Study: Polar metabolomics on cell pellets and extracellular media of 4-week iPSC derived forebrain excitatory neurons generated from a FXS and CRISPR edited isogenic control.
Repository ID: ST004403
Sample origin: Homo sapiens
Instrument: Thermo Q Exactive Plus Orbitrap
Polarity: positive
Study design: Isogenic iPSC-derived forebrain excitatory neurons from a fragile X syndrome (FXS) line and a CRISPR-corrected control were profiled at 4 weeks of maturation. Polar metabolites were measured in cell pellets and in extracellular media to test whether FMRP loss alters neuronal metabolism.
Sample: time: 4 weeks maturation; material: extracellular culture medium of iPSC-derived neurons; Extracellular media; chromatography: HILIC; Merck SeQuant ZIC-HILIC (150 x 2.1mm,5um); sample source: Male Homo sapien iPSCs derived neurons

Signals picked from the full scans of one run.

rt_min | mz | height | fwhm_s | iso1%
9.63 | 373.911 | 3.5e4 | 12 | -
9.66 | 105.104 | 7.4e4 | 13 | -
9.66 | 132.115 | 7.1e4 | 13 | -
9.66 | 309.973 | 6.6e4 | 35 | -
9.66 | 439.882 | 6.1e4 | 29 | -
9.66 | 234.061 | 5.2e4 | 9 | -
9.66 | 194.154 | 4.7e4 | 16 | -
9.66 | 142.142 | 4.1e4 | 16 | -
9.66 | 205.086 | 3.9e4 | 10 | -
9.66 | 192.138 | 3.5e4 | 10 | -
9.68 | 358.876 | 6.8e4 | 20 | -
9.68 | 275.934 | 5.8e4 | 13 | -
9.68 | 212.106 | 5.4e4 | 17 | -
9.68 | 418.843 | 4.4e4 | 14 | -
9.68 | 286.958 | 4.2e4 | 25 | -
9.68 | 142.098 | 4.0e4 | 25 | -
9.68 | 112.089 | 3.5e4 | 33 | -
9.68 | 341.918 | 3.3e4 | 13 | -
9.70 | 262.907 | 4.1e5 | 56 | -
9.70 | 139.098 | 2.6e5 | 9 | -
9.70 | 104.110 | 1.2e5 | 14 | -
9.70 | 309.093 | 7.1e4 | 10 | -
9.70 | 165.102 | 6.3e4 | 123 | -
9.70 | 399.890 | 4.1e4 | 13 | -
9.73 | 155.082 | 1.3e5 | 159 | -
9.73 | 158.922 | 9.9e4 | 67 | -
9.73 | 168.066 | 7.1e4 | 105 | -
9.73 | 122.060 | 5.6e4 | 165 | -
9.73 | 164.071 | 4.9e4 | 14 | -
9.73 | 185.165 | 4.4e4 | 45 | -
9.73 | 309.227 | 4.2e4 | 16 | -
9.73 | 420.851 | 3.9e4 | 7 | -
9.73 | 201.160 | 3.8e4 | 13 | -
9.75 | 81.045 | 4.1e5 | 105 | -
9.75 | 278.881 | 9.8e4 | 39 | -
9.75 | 105.045 | 9.7e4 | 97 | -
9.75 | 241.180 | 3.8e4 | 20 | -
9.75 | 215.158 | 3.6e4 | 12 | -
9.78 | 182.081 | 6.3e4 | 52 | -
9.78 | 132.056 | 6.1e4 | 92 | -
